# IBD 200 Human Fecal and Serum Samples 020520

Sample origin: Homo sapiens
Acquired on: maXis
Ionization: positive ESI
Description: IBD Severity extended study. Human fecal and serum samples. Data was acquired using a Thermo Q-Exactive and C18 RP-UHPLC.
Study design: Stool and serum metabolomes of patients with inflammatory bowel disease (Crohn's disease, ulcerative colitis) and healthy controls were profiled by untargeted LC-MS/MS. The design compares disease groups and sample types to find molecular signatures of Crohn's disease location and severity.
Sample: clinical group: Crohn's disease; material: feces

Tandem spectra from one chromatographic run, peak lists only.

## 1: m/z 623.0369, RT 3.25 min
331.953	8
351.958	7
393.971	13
413.977	10
415.973	10
455.991	17
457.984	4
475.994	16
477.991	33
478.980	5
540.007	87
541.009	9
558.019	26
623.032	100

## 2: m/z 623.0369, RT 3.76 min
289.942	5
331.954	7
351.960	4
393.972	14
395.963	4
413.977	10
415.974	12
455.988	15
457.986	5
475.994	15
477.988	33
478.989	4
540.007	88
541.003	9
558.016	28
623.032	100

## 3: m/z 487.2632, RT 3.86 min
86.098	8
162.100	6
166.086	5
180.104	4
201.122	5
303.092	5
308.079	5
347.158	5
372.864	5
417.101	5
453.197	5
468.199	5
475.160	5
484.187	5
484.227	5
484.267	7
484.754	5
487.260	100

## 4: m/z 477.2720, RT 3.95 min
84.081	4
120.081	11
125.061	3
128.069	5
157.099	3
166.084	4
229.158	4
253.126	3
274.117	4
276.078	3
280.932	3
283.145	3
285.071	3
296.117	3
351.161	5
387.159	4
435.222	10
477.267	100

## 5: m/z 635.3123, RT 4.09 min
343.166	100
344.170	20
466.229	3
467.238	8
468.249	3
510.220	3
511.228	7
512.238	3
635.307	19

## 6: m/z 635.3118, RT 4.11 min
343.167	100
344.170	21
466.234	8
467.240	7
510.218	4
511.231	8
635.310	17

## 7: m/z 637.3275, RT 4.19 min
86.096	7
173.132	4
228.130	4
303.170	5
343.164	39
344.172	100
345.175	17
389.172	8
469.260	14
470.270	8
492.154	4
511.207	4
512.233	13
513.249	6
541.306	4
561.152	5
635.192	5
635.303	5
637.319	33

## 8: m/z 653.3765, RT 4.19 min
122.062	5
180.103	7
294.139	5
409.082	8
418.198	5
442.198	5
444.109	5
653.374	100

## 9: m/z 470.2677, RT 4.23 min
83.086	3
110.072	12
120.080	5
126.090	7
134.095	3
156.075	8
166.088	12
167.092	5
178.085	5
269.128	3
285.161	14
343.169	13
344.174	100
345.180	64
346.184	13
422.296	5
468.249	6
470.267	12

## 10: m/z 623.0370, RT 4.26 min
289.944	4
331.954	5
351.957	7
353.956	5
393.969	14
413.975	11
415.974	10
455.988	12
457.986	5
475.995	18
477.989	33
540.007	88
541.010	12
558.015	29
559.015	6
623.030	100

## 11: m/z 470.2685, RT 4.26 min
83.089	5
126.090	8
162.092	3
166.088	4
178.086	5
180.102	7
225.131	3
227.088	3
244.145	3
253.146	3
254.149	5
282.133	4
304.167	3
343.165	4
344.172	27
345.180	100
346.185	27
347.186	7
435.106	9
468.249	4
468.317	4
470.265	31

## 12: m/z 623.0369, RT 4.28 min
331.953	6
351.961	5
373.963	4
393.971	15
413.975	9
415.975	8
416.975	4
455.987	14
457.987	4
475.994	17
477.989	29
478.992	4
540.005	84
541.007	9
558.020	22
623.032	100

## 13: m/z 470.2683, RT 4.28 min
110.063	6
165.055	7
166.088	18
180.105	11
181.083	6
194.081	8
245.053	6
272.152	10
285.158	6
286.160	6
301.157	6
327.168	5
328.119	8
344.177	35
345.179	100
346.132	8
346.185	21
468.303	12
470.270	23

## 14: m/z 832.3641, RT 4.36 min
180.103	100
181.105	14
209.081	9
211.061	5
272.131	5
303.172	58
304.169	21
305.185	10
333.063	5
353.192	5
391.100	4
403.099	21
528.184	15
529.180	10
530.184	7
556.163	4

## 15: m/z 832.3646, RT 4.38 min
124.076	3
180.103	65
181.107	11
303.171	100
304.175	30
305.185	6
403.093	8
404.089	3
528.184	9
529.180	7
530.196	13
531.194	4
532.198	4

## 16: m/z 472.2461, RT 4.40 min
124.078	7
168.066	7
168.102	4
180.102	100
181.106	12
303.171	11
346.129	3
347.162	18
348.167	4

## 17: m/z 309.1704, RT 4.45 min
92.049	9
108.043	14
109.045	100
116.050	11
121.046	4
156.012	9
156.079	38
166.064	10
173.057	4
180.083	5
206.086	12
207.095	5
220.069	5
221.064	5
223.075	4
227.073	8
234.073	25
235.084	9
240.084	7
246.075	13
247.081	25
250.101	5
262.106	19
263.081	17
293.150	5
309.168	7

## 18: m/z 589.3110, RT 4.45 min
343.166	100
344.173	53
345.177	5
466.234	6
467.241	5
468.248	11
469.257	7

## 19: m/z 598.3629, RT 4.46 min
344.173	5
345.181	50
346.184	13
470.265	100
471.269	33
472.272	6
595.348	70
596.353	31

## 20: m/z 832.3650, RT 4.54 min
180.103	100
181.105	11
303.172	52
304.175	9
305.183	14
403.095	7
528.179	8
529.190	4
530.197	17
531.189	5

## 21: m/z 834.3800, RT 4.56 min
180.102	100
181.107	12
303.172	28
305.188	19
403.096	4
528.170	4
530.195	25
531.166	4
531.211	7
647.826	4
786.139	3

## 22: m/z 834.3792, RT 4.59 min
180.103	100
181.107	8
211.089	8
303.173	14
305.183	22
306.187	6
403.095	14
490.262	6
528.184	15
529.189	6
530.196	23
531.219	7
830.383	6
832.388	6

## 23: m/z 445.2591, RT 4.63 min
128.071	12
147.109	6
180.100	6
195.034	6
214.095	6
224.083	5
268.955	5
273.221	10
428.321	26
429.355	5
430.332	100
431.339	22
442.097	5
445.256	39

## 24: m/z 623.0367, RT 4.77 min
331.955	9
351.958	5
353.958	4
393.971	17
413.977	10
415.971	9
455.989	16
457.984	4
475.995	16
477.991	30
540.008	87
541.011	12
558.019	26
623.031	100

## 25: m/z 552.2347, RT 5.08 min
109.102	4
147.115	6
161.132	6
201.164	3
243.210	4
357.278	7
395.226	73
396.228	22
411.200	5
413.237	100
414.238	34
415.241	4
417.225	5
431.248	41
432.244	10
452.363	8
453.367	5
493.194	78
494.201	17
495.201	6
511.204	57
512.210	16
513.206	11
513.262	4
529.214	5
549.147	6
549.291	5
549.409	5

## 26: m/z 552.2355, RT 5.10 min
135.120	6
147.116	11
161.136	8
201.167	7
202.169	6
229.195	6
243.214	6
297.136	6
323.140	6
331.114	7
335.171	6
349.067	8
393.206	9
395.227	63
396.231	20
412.210	6
413.236	100
414.238	36
431.250	45
432.249	20
452.362	6
493.142	6
493.193	73
494.198	27
495.192	6
511.205	60
512.204	9
513.201	11

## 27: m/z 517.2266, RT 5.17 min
120.093	5
142.939	100
144.934	12
237.113	8
275.136	5
283.115	6
303.124	5
307.145	5
309.133	5
351.104	5
363.233	5
395.254	42
396.264	9
397.226	6
397.267	6
417.244	6
435.242	5

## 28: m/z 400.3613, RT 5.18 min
105.072	6
397.316	6
398.345	53
400.358	100

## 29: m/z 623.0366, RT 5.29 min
289.942	7
290.932	4
331.958	9
351.957	5
393.973	14
413.977	11
415.972	12
455.988	17
457.982	5
475.995	18
477.990	41
478.992	6
540.005	97
541.006	10
558.016	27
623.032	100

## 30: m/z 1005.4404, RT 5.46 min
262.887	9
357.277	6
397.272	5
517.228	10
533.192	4
631.151	100
632.159	18
633.155	14
636.152	7
637.169	17
887.479	6
1005.449	13

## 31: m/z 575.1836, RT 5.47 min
123.040	6
137.057	4
142.938	26
164.921	100
255.121	4
295.149	4
385.204	4
397.272	11
517.213	8
551.204	9

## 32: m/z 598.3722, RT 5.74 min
180.102	100
181.106	17
303.170	23
304.175	8
305.181	5
470.266	6

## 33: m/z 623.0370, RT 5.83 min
331.954	12
351.962	6
353.957	4
393.972	14
413.975	7
415.971	9
455.988	12
475.993	19
477.990	29
540.006	91
541.010	9
558.018	30
559.028	4
623.031	100

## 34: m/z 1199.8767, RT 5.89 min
415.280	100
416.283	21
553.170	4
807.571	23
808.572	16
809.571	7

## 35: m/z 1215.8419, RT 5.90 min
437.263	10
823.538	100
824.539	43
825.541	21
826.549	5
829.551	6
830.549	3
841.555	3
1215.835	11

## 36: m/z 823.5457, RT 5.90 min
179.067	4
310.120	5
327.145	5
431.243	18
437.268	14
449.260	12
467.276	5
694.021	6
757.533	5
787.529	6
805.530	22
806.530	5
823.541	100

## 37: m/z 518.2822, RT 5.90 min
123.042	7
137.057	7
195.101	3
395.227	29
413.238	59
414.239	20
415.242	6
431.248	100
432.251	25
433.250	5
435.235	4
436.241	3
438.286	4
449.260	87
450.259	20
451.259	4
467.268	49
468.269	13
477.253	4
485.271	4
495.267	11

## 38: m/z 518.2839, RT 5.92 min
123.041	16
237.108	9
301.257	5
395.226	26
396.223	5
413.239	57
414.242	27
415.291	6
431.247	100
432.251	44
433.262	6
449.259	62
450.260	33
467.271	55
468.267	10
477.254	7
495.261	13

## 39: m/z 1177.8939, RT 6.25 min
357.279	82
358.283	20
375.290	40
376.294	11
393.300	7
767.581	10
768.585	5
785.592	100
786.596	51
787.599	14

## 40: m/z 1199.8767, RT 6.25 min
415.282	73
416.286	19
433.293	9
807.574	100
808.578	52
809.582	14

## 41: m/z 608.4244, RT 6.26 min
339.266	6
357.279	100
358.282	26
359.287	4
403.268	7
412.274	6
412.776	5
421.281	5
421.782	3
431.251	4
449.257	8
467.270	6
599.916	3
608.422	9

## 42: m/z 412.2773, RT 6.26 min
135.117	4
147.120	4
149.135	3
161.133	4
163.147	3
181.124	4
189.165	4
195.138	4
215.179	4
221.155	5
235.169	5
247.171	5
261.184	3
275.203	4
339.268	7
357.279	100
358.283	23
359.283	5

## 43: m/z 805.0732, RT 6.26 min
357.280	3
415.282	100
416.286	21
433.292	12
608.419	10
608.921	9
609.424	4

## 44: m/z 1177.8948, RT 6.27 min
357.279	71
358.283	18
375.290	36
376.293	10
393.301	6
767.582	10
768.586	5
785.593	100
786.596	51
787.599	14

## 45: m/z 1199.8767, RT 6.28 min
415.283	88
416.286	22
417.289	4
433.293	11
807.574	100
808.578	52
809.581	14

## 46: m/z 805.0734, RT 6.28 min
357.279	3
415.283	100
416.286	21
433.292	12
434.297	3
608.419	10
608.921	8
609.425	4

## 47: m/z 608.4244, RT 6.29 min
195.138	4
339.268	9
357.279	100
358.283	34
359.287	5
403.269	5
412.274	10
412.776	5
421.782	3
431.251	6
449.259	13
450.263	4
467.272	4
599.919	4
608.418	8

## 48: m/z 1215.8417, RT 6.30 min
431.253	4
823.538	100
824.545	57
825.541	14
826.550	5
829.553	19
830.566	4

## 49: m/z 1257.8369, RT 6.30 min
473.241	100
474.246	26
475.235	33
476.244	10
829.559	6
830.563	4
865.533	40
866.536	20
867.530	22
868.531	6

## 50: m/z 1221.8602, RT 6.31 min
415.280	4
437.272	6
437.369	4
824.541	17
825.543	28
826.539	13
827.532	9
829.555	100
830.562	47
831.573	12
1217.646	5

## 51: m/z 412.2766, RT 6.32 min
81.071	4
95.085	8
109.100	6
119.086	10
123.047	3
135.118	4
147.118	5
149.096	4
149.133	4
161.133	5
175.148	11
177.162	4
195.139	3
201.168	7
215.179	9
221.152	5
243.210	5
247.171	5
261.190	4
275.197	7
321.253	4
339.267	12
355.265	7
357.279	100
358.283	25
359.282	3
